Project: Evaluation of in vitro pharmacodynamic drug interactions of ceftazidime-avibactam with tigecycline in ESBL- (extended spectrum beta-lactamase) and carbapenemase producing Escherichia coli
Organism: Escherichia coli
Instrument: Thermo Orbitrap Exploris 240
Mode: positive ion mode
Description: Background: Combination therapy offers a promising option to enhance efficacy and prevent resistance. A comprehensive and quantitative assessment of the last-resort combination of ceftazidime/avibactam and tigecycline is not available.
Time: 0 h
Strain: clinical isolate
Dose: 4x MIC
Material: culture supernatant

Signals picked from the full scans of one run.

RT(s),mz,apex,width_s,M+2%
42,530.347,9.2e5,5,-
42,628.194,6.7e5,6,36
43,485.289,5.2e6,5,10
43,502.316,4.7e6,5,-
43,226.180,2.5e6,8,-
43,244.191,1.1e6,8,-
43,685.434,9.7e5,8,17
43,209.153,9.2e5,6,-
43,507.271,7.5e5,5,-
43,523.245,7.2e5,4,-
43,688.519,6.8e5,5,-
43,422.253,6.6e5,5,-
44,228.196,3.8e6,8,-
44,350.326,2.4e6,5,19
44,333.300,2.3e6,5,-
44,424.363,2.2e6,5,-
44,468.389,1.8e6,5,-
44,512.415,1.8e6,5,-
44,556.441,1.6e6,5,-
44,318.240,1.5e6,5,-
44,600.467,1.3e6,5,-
44,380.337,1.0e6,5,-
44,526.431,9.7e5,5,-
44,406.243,9.5e5,5,-
44,482.405,9.4e5,5,-
44,570.457,9.1e5,5,-
44,644.493,8.7e5,6,-
44,438.379,8.6e5,5,-
44,336.326,6.8e5,6,-
44,354.336,6.8e5,6,-
44,363.310,6.7e5,5,-
44,319.284,6.6e5,5,-
44,614.483,6.4e5,6,-
45,296.258,8.1e6,7,-
45,504.323,1.5e6,7,-
45,475.297,6.6e5,7,-
46,415.211,8.5e6,6,-
46,536.165,4.8e6,6,27
46,280.263,4.3e6,6,-
46,432.238,3.1e6,6,-
46,268.227,1.6e6,6,-
46,500.379,7.5e5,6,-
46,304.202,6.9e5,5,-
46,334.235,6.8e5,5,-
47,326.378,5.4e6,6,-
47,387.193,4.1e6,6,-
47,294.242,2.3e6,5,-
47,312.253,1.2e6,5,38
47,322.158,1.2e6,5,-
47,292.227,9.4e5,5,-
47,442.337,8.7e5,5,-
47,314.269,7.9e5,5,-
47,494.283,7.0e5,5,-
47,252.232,6.7e5,5,-
47,299.233,3.9e6,5,-
47,313.248,2.2e6,6,-
47,298.274,1.3e6,5,-
47,472.301,1.2e6,4,-
47,384.285,1.1e6,4,-
47,316.284,8.3e5,5,-
47,343.222,7.8e5,5,-
47,384.295,7.6e5,4,-
47,367.269,6.7e5,4,-
48,304.300,7.8e6,5,-
48,359.217,2.8e6,3,-
48,347.233,2.2e6,5,-
48,341.207,1.5e6,4,-
48,309.227,1.1e6,3,-
48,418.270,9.9e5,4,-
48,270.315,9.6e5,6,-
48,315.191,8.8e5,6,-
49,340.223,8.6e6,4,-
49,356.254,5.8e6,4,-
49,297.217,3.0e6,5,-
49,327.191,2.5e6,4,-
49,325.176,2.0e6,4,-
49,331.201,1.7e6,4,-
49,453.307,1.7e6,3,-
49,365.186,1.6e6,3,-
49,181.133,1.3e6,4,-
49,420.249,1.2e6,4,-
49,402.238,8.4e5,5,-
49,434.265,7.1e5,4,-
49,365.207,6.5e5,4,-
50,271.201,8.4e6,5,-
50,213.160,5.8e6,5,-
50,392.254,5.8e6,3,-
50,489.307,4.8e6,4,-
50,354.238,3.1e6,7,-
50,505.302,3.0e6,3,-
50,305.186,2.8e6,4,-
50,158.117,2.7e6,7,-
50,552.375,1.9e6,4,-
50,368.254,1.9e6,4,-
50,261.160,1.4e6,5,-
50,468.245,1.2e6,3,-
50,358.368,1.0e6,3,-
50,425.276,9.8e5,5,-
50,496.276,7.8e5,5,-
50,370.234,7.5e5,5,-
50,301.212,7.3e5,5,-
51,245.128,8.7e6,7,-
51,491.286,8.5e6,4,-
51,257.186,5.1e6,7,-
51,229.100,3.1e6,7,-
51,371.181,2.5e6,4,-
51,471.281,2.3e6,5,-
51,324.192,1.5e6,12,-
51,683.371,1.3e6,3,-
51,386.228,1.3e6,5,-
51,471.292,1.2e6,3,-
51,582.324,1.1e6,4,-
51,390.202,1.0e6,7,-
51,442.266,1.0e6,5,-
51,287.196,8.8e5,7,-
51,417.217,7.3e5,7,-
51,247.144,6.6e5,7,-
51,312.192,6.5e5,4,-
51,740.491,6.5e5,3,-
51,414.260,6.3e5,6,-
52,369.165,1.7e6,7,-
52,429.271,1.4e6,7,-
52,498.303,1.4e6,5,-
52,553.801,1.3e6,5,-
52,489.237,1.2e6,10,-
52,193.170,1.0e6,10,-
52,553.333,7.8e5,5,-
52,612.334,7.7e5,5,-
53,374.228,1.8e6,17,-
53,376.255,1.3e6,6,-
54,303.214,1.4e6,7,-
54,586.286,8.9e5,7,-
55,411.260,1.9e6,19,-
55,291.170,1.0e6,13,-
55,527.282,9.7e5,8,-
55,293.647,7.0e5,8,-
55,165.138,6.5e5,12,-
56,227.139,3.2e6,14,-
56,497.271,2.5e6,9,-
56,463.289,2.1e6,11,-
56,364.184,1.3e6,9,-
56,440.250,8.4e5,11,-
57,150.058,3.3e6,27,-
57,261.123,1.9e6,14,-
57,120.081,1.6e6,33,-
57,479.262,1.1e6,12,-
57,183.113,8.0e5,25,-
58,255.170,4.5e6,7,-
58,479.297,2.3e6,13,-
58,270.192,2.2e6,18,-
58,259.165,2.0e6,7,-
58,350.174,2.0e6,19,-
58,261.127,1.3e6,12,-
58,321.181,1.2e6,8,-
58,360.192,1.2e6,9,-
58,243.170,6.6e5,17,-
58,243.149,6.4e5,10,-
59,376.186,3.5e6,7,-
59,191.154,3.4e6,13,-
59,415.255,2.9e6,16,-
59,485.260,1.9e6,5,-
59,584.328,1.7e6,6,67
59,371.229,1.7e6,12,-
59,225.123,1.2e6,14,-
59,360.158,1.2e6,7,-
59,151.123,1.1e6,15,-
59,178.068,1.0e6,16,-
59,328.187,9.2e5,7,-
60,242.186,4.3e6,22,-
60,382.210,3.4e6,11,-
60,782.537,3.0e6,6,-
60,213.123,1.5e6,22,-
60,247.111,1.4e6,18,-
60,340.187,1.3e6,8,-
60,412.223,1.0e6,7,-
60,756.522,8.4e5,13,-
60,133.032,7.9e5,110,-
60,588.432,7.5e6,6,8
60,413.276,7.3e6,7,-
60,366.236,6.1e6,11,-
60,586.380,4.7e6,6,-
60,683.469,3.6e6,5,-
60,659.470,3.6e6,10,9
60,181.097,3.4e6,21,59
60,471.245,2.9e6,7,-
60,376.223,2.5e6,7,-
60,461.273,2.3e6,11,-
60,364.220,1.9e6,9,-
60,709.482,1.8e6,6,-
60,346.261,1.6e6,6,-
60,754.506,1.5e6,7,-
60,201.123,1.3e6,17,-
60,428.295,1.3e6,7,-
60,780.521,1.3e6,5,-
60,295.111,1.3e6,6,-
60,185.165,1.3e6,9,-
60,316.129,1.3e6,7,-
60,707.467,1.2e6,6,-
60,588.342,1.2e6,5,-
60,385.197,1.2e6,6,-
60,620.365,1.1e6,7,-
60,183.149,1.0e6,8,-
60,380.194,9.6e5,12,-
60,675.464,9.2e5,7,-
60,477.247,8.7e5,14,-
60,449.273,8.1e5,10,-
60,570.349,7.9e5,12,-
60,378.238,7.6e5,5,-
60,345.251,7.1e5,6,-
60,378.213,7.0e5,20,-
60,480.301,6.6e5,11,-
60,572.365,6.3e5,10,-
61,210.135,7.4e6,5,-
61,669.453,6.8e6,6,-
61,332.218,5.1e6,20,-
61,199.108,4.7e6,22,-
61,289.154,4.2e6,16,-
61,510.328,4.2e6,8,-
61,655.438,3.5e6,8,-
61,489.274,3.2e6,18,-
61,360.213,3.0e6,14,-
61,657.454,3.0e6,13,-
61,394.233,2.9e6,13,-
61,318.202,2.6e6,18,-
61,330.238,2.6e6,8,-
61,505.302,1.3e6,7,-
61,693.451,1.2e6,7,-
61,766.506,1.2e6,7,-
61,246.183,1.1e6,10,-
61,622.416,1.0e6,6,-
61,574.417,1.0e6,5,-
61,740.491,9.7e5,6,-
61,408.249,9.1e5,9,-
61,172.097,9.0e5,21,-
61,572.310,8.5e5,8,-
61,228.417,7.9e5,18,-
61,691.436,7.7e5,4,-
61,327.210,7.1e5,23,-
61,337.223,7.0e5,21,-
61,548.284,6.9e5,10,-
61,585.433,6.9e5,9,-
61,313.154,6.7e5,8,-
61,659.433,6.3e5,13,-
62,681.451,7.9e5,16,-
63,643.438,3.5e6,12,-
63,560.401,2.6e6,13,-
63,199.144,2.3e6,21,-
63,366.179,1.2e6,18,-
63,245.194,1.2e6,11,-
63,268.129,7.5e5,9,-
63,641.422,6.8e5,12,-
64,314.207,4.1e6,21,-
64,326.207,3.9e6,21,-
64,338.205,2.4e6,14,-
64,350.205,2.0e6,16,-
64,572.401,1.6e6,14,-
64,354.179,1.4e6,19,-
64,532.310,1.2e6,10,-
64,631.438,1.0e6,11,-
65,169.097,8.2e5,24,-
65,302.207,6.5e5,21,-
66,120.081,1.5e6,7,-
66,263.142,1.3e6,15,-
66,171.149,9.6e5,20,-
66,74.060,8.8e5,222,-
66,561.405,7.4e5,13,-
67,336.192,1.8e6,19,-
67,544.370,8.3e5,11,-
67,243.189,7.6e5,21,-
68,88.112,9.4e5,30,-
69,137.107,7.2e5,13,-
70,150.058,3.5e6,21,-
70,155.081,2.0e6,15,-
72,166.086,5.5e6,6,-
72,90.055,3.3e6,7,-
76,594.397,8.0e5,33,-
77,132.065,2.2e6,7,-
78,251.157,6.5e5,19,-
79,566.365,6.7e5,29,-
85,333.334,2.0e6,30,-
85,305.303,1.0e6,28,-
86,354.238,1.1e6,5,-
86,347.233,6.6e5,5,-
87,340.223,5.5e6,5,-
87,370.270,5.0e6,6,-
87,251.159,7.1e5,20,-
88,297.217,1.9e6,4,-
88,283.201,7.7e5,5,-
89,327.191,1.1e6,6,-
89,603.396,7.7e5,4,-
89,400.280,6.8e5,5,-
90,301.212,2.5e6,6,-
90,359.217,1.3e6,5,-
91,332.331,7.9e6,30,-
91,154.086,5.6e6,17,-
92,356.254,4.7e6,5,-
92,304.300,3.9e6,30,-
92,195.113,2.8e6,5,-
92,325.176,2.5e6,5,-
92,467.322,2.3e6,4,-
92,365.186,2.0e6,4,-
92,252.147,1.3e6,21,-
92,112.112,1.2e6,5,-
92,386.265,1.1e6,5,-
92,357.202,1.1e6,4,-
92,147.113,9.8e5,65,-
92,324.192,8.3e5,6,-
92,239.149,8.1e5,6,-
92,313.154,7.0e5,6,-
93,331.201,5.5e6,4,-
93,144.102,4.8e6,4,-
93,287.196,4.3e6,4,-
93,363.228,2.4e6,4,-
93,453.307,1.9e6,5,-
93,321.181,1.6e6,5,-
93,349.212,1.3e6,4,-
93,372.249,1.3e6,3,-
93,397.212,1.2e6,4,-
93,181.133,1.2e6,5,-
93,335.196,9.0e5,5,-
93,388.223,7.2e5,5,-
94,192.102,7.6e6,4,-
94,191.154,6.3e6,4,-
94,261.123,6.0e6,4,-
94,213.123,5.6e6,4,-
94,243.170,4.9e6,4,-
94,177.138,3.6e6,3,-
94,323.142,3.1e6,4,-
94,273.181,2.1e6,4,-
94,311.160,2.1e6,4,-
94,370.233,1.5e6,5,-
94,294.181,1.5e6,4,-
94,402.238,1.4e6,5,-
94,239.139,1.4e6,10,-
94,195.123,1.1e6,8,-
94,362.207,1.0e6,4,-
94,167.081,9.5e5,4,-
94,277.154,9.5e5,5,-
94,384.249,8.2e5,4,-
94,295.163,7.5e5,4,-
94,179.154,7.2e5,4,-
94,614.411,7.0e5,5,-
94,536.344,6.6e5,4,-
94,285.144,6.3e5,5,-
95,151.123,7.8e6,5,-
95,163.123,1.6e6,5,-
96,246.243,9.6e5,5,-
97,243.149,2.2e6,6,-
97,171.113,1.2e6,6,-
97,373.197,1.1e6,6,-
97,86.060,7.9e5,6,-
98,120.065,2.9e6,162,-
98,397.137,1.1e6,4,-
99,603.359,2.8e6,5,-
99,280.165,1.9e6,6,-
99,381.163,1.4e6,4,-
99,686.396,8.2e5,5,-
99,106.050,7.3e5,75,-
99,257.149,6.2e6,5,-
99,271.165,4.3e6,6,-
99,358.233,3.5e6,6,-
99,243.170,3.4e6,6,-
99,329.207,2.4e6,5,-
99,515.343,2.3e6,4,-
99,501.328,1.9e6,3,-
99,359.217,1.7e6,4,-
99,279.133,1.0e6,7,-
99,169.097,9.0e5,7,-
100,340.223,7.4e6,4,-
100,345.202,4.3e6,4,-
100,315.191,4.1e6,4,-
100,414.260,3.1e6,5,-
100,420.249,2.5e6,4,-
100,416.239,2.0e6,6,-
100,363.191,1.9e6,4,-
100,402.238,1.5e6,3,-
100,589.379,1.2e6,4,-
100,228.123,1.2e6,4,-
100,425.276,9.8e5,7,-
100,327.191,9.3e5,6,-
100,285.181,8.8e5,4,-
100,354.202,8.7e5,3,-
101,183.091,8.0e6,3,-
101,218.211,8.0e6,3,-
101,344.218,7.5e6,4,-
101,355.165,6.8e6,4,-
101,291.134,6.7e6,4,-
101,197.128,6.6e6,5,-
101,324.192,6.6e6,3,-
101,261.090,6.4e6,3,-
101,225.123,6.2e6,4,-
101,334.176,6.2e6,3,-
101,274.176,5.3e6,3,-
101,552.339,5.3e6,4,-
101,390.202,5.1e6,4,-
101,261.127,4.9e6,3,-
101,72.081,4.8e6,35,-
101,618.312,4.1e6,3,-
101,343.186,3.9e6,4,-
101,123.055,3.6e6,4,-
